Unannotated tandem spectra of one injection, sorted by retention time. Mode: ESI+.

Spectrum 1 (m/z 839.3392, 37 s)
453.1663 100
425.1349 30
839.3376 11

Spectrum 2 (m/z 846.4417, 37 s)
415.2113 100
432.2379 43
846.4409 17
119.0861 11
281.1385 7
135.0811 3

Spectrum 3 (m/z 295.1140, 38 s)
237.0837 100
195.0350 74
116.9685 51
133.0664 49
277.2138 27
136.9406 12
134.9792 7
97.0297 7
88.9373 6
77.0428 5
118.9846 5
204.0977 4
201.1626 4
149.0271 4
149.1305 4
107.0553 3
97.0339 3
69.0700 2

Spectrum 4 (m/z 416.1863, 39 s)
119.0869 100
120.0900 57
135.0814 7
136.0852 4
91.0560 3

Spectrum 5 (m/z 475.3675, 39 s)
59.0632 100
475.3657 64
376.2632 52
60.0658 19
302.1821 9
100.1140 5
119.0891 5
416.2186 4
458.2277 3
293.1810 3

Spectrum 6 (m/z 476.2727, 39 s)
476.2718 100
59.0634 16
119.0871 13
377.2694 12
415.1997 7
459.2852 7
459.2194 6
377.2549 4
135.0822 4
376.2684 4
60.0652 4
376.2586 3
459.2387 3
100.1146 3
474.7542 3
420.2366 3
415.2348 3
415.2150 2
62.0661 2
195.0357 1
416.2160 1
364.1735 1

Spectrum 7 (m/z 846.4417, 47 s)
415.2103 100
432.2367 29
846.4363 11
119.0859 10
281.1380 6
135.0803 3

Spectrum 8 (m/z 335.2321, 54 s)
59.0627 100
335.2299 56
256.9600 10
274.9711 6
256.9726 5
149.0236 4
232.9846 2
210.0278 2

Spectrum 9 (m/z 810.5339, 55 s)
810.5306 100
616.1750 39
802.0165 6
291.2316 2
557.1619 2
133.0850 2
177.1117 2
807.9382 1
793.5059 1
89.0600 1

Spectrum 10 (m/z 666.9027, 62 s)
666.9023 100
664.7710 4
595.3294 3
541.2673 3
369.3615 2
319.1818 2
658.3784 2
89.0596 2
133.0849 2
131.0699 2
221.1471 2
184.0848 2
147.0818 1
209.1222 1
511.2349 1
415.0320 1
85.1032 1
291.2362 1
247.2095 1
177.1074 1

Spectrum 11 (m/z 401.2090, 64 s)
401.2034 100
59.0628 97
141.0506 6
314.9708 4
121.0954 3
384.2585 2
303.1769 2
289.0675 2

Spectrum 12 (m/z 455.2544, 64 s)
455.2515 100
59.0627 57
263.1277 1

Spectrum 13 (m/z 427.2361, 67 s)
427.2338 100
59.0630 38
232.9908 12
337.8620 4
367.1513 1

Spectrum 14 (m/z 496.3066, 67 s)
496.3093 100
397.2051 54
263.1291 50
100.1140 28
479.3851 10
185.0803 8
184.0718 7
119.0865 7
283.1745 5
83.0889 5
283.1581 3
479.3395 3
133.0834 2
69.0373 2
177.1149 2
135.0805 1
85.0296 1

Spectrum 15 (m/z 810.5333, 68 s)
810.5348 100
616.1755 40
397.2010 21
263.1250 8
793.5335 6
802.0087 5
414.2208 4
557.1612 3
291.2291 2
177.1101 2
793.5067 2
617.1862 2
247.2068 1
133.0879 1
131.0701 1
119.0857 1

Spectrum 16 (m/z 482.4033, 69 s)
184.0729 100
283.1731 76
447.3451 34
465.3508 34
429.3331 30
401.3434 24
177.1093 15
89.0617 14
464.3130 12
465.3914 11
411.3275 9
195.1330 6
275.1999 6
303.2317 5
291.2276 5
283.2452 5
151.1083 5
423.1324 4
419.3697 4
166.0598 4
331.2470 3
315.2220 3
133.0963 3
86.0949 3
133.0805 2

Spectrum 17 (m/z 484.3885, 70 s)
467.3670 100
431.3501 62
449.3605 52
397.2019 43
403.3551 42
327.1990 40
413.3507 22
421.3641 20
385.3474 18
88.0780 17
263.1241 16
407.3571 13
389.3423 13
413.3327 11
89.0610 9
273.2610 8
133.0863 7
395.3310 6
189.1613 6
355.2364 6
403.3355 6
221.1385 5
279.2299 5
177.1216 5
468.9104 5
85.1038 5
397.2239 5
284.1842 4
263.1352 4
263.1908 4
245.2299 4
57.0736 4
449.2452 3
184.0759 3
177.1089 3
97.1009 3

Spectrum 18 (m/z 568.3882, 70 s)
184.0731 100
568.3862 40
559.8687 13
124.9983 6
550.3370 6
508.3406 5
496.7956 4
550.3186 3
291.2291 3
86.0981 2
551.3970 2

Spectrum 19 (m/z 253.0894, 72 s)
195.0361 100
116.9677 58
59.0622 30
253.0907 10
134.9777 6
114.9527 4
152.9885 3
88.9370 2

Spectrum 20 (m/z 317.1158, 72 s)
256.9647 100
317.1151 86
282.2470 23
98.9752 20
274.9696 19
196.9185 11
246.2396 11
214.9570 9
300.2671 8
274.9849 4
59.0639 4
196.9487 4
300.2093 3
282.2772 3
97.0994 3
116.9632 3
112.9218 3
68.0576 2

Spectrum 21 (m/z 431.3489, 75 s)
431.3481 100
59.0634 69
237.0830 27
195.0397 15
116.9713 5
349.1802 4
387.2553 3
134.9776 2
237.1161 2
414.3264 2
265.0472 1

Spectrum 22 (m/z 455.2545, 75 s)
455.2546 100
59.0627 95
232.9790 3

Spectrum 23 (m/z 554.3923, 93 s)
496.3390 100
184.0732 48
554.3907 13
478.3257 4

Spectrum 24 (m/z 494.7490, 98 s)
300.2856 100
184.0730 57
229.0115 52
463.3114 50
374.9952 34
228.9981 26
435.1691 24
184.0801 16
57.0731 9
104.1044 6

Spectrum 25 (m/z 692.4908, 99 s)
692.4907 100
498.3457 57
497.3437 21
675.4655 14
496.3420 8
632.2618 8
518.3196 7
184.0726 6
529.1509 6
589.1812 4
305.2455 4
480.3349 3
305.2556 3
177.1116 2
185.0760 2
104.1090 2
261.2239 2
133.0862 2

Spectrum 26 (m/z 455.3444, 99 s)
455.3478 100
59.0625 37
314.2746 27
437.2883 5
313.2746 4
283.2893 1
57.0755 1
437.2588 1

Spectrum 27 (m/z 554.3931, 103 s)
496.3391 100
184.0733 18
478.3291 10
554.3928 10
104.1076 4

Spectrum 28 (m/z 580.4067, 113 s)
522.3549 100
184.0728 12
580.4079 11
504.3448 6
104.1073 2

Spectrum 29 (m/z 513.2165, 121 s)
513.2211 100
184.0751 56
495.3562 44
186.0768 37
185.0776 29
195.0373 26
104.1082 18
232.9839 15
319.1917 11
187.0793 11
105.1109 11
496.4014 10
511.7153 9
442.3876 9
86.0985 6
327.2097 5
493.3513 4
125.0012 4
148.8917 4
453.1497 4
461.9454 3
250.9947 3
392.9604 3
106.1136 3
510.3511 3

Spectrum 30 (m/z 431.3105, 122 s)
431.3144 100
237.0853 25
195.0349 11
116.9672 3
413.3349 2
134.9749 1
134.9848 1

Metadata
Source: Homo sapiens
This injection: material: fasted plasma; clinical group: bipolar disorder (type I); method: positive mode QTOF
Data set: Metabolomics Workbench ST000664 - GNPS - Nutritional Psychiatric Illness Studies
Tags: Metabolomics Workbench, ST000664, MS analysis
